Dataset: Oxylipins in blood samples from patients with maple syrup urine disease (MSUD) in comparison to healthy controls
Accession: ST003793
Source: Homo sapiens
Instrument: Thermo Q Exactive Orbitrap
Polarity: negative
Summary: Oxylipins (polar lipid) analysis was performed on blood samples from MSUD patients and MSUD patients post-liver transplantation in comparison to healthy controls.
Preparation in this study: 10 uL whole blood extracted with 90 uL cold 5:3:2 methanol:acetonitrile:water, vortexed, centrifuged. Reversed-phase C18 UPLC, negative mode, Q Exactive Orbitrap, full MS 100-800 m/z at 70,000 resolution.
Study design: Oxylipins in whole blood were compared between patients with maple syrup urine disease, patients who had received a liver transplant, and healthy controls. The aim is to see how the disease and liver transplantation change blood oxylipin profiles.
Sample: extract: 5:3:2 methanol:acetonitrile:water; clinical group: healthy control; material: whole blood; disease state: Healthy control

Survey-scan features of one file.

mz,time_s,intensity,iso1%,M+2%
430.166,125,5.5e4,-,-
497.136,125,5.1e4,-,-
118.931,126,9.0e4,-,-
175.097,126,3.4e5,-,-
419.146,126,9.8e4,-,-
570.212,126,6.7e4,-,-
513.166,126,5.1e4,-,-
548.229,126,4.7e5,26,-
245.139,126,3.3e5,13,-
297.135,126,2.1e5,-,-
538.184,126,1.6e5,-,-
257.101,126,1.6e5,-,-
716.319,126,1.1e5,68,-
174.055,126,9.0e4,-,-
363.120,126,6.7e4,-,-
769.251,126,6.5e4,-,-
197.081,126,6.1e4,-,-
130.065,126,6.0e4,-,-
248.080,126,5.2e4,-,-
714.292,126,5.2e4,-,-
129.018,127,7.1e4,-,-
160.975,127,1.8e5,-,-
129.091,127,6.5e4,-,-
181.086,128,1.8e5,-,-
224.563,128,1.6e5,-,-
496.173,128,1.6e5,-,-
582.269,128,1.6e5,-,-
562.244,128,1.0e5,-,-
240.088,128,7.3e4,-,-
413.144,128,6.6e4,-,-
326.138,128,6.0e4,-,-
201.022,128,2.2e5,-,-
474.156,128,1.6e5,-,-
417.131,128,1.4e5,-,-
225.059,128,7.3e4,-,-
137.096,128,5.9e4,-,-
311.151,128,5.8e4,-,-
194.045,129,3.5e5,-,-
215.128,129,2.7e5,-,-
150.055,129,1.2e5,-,-
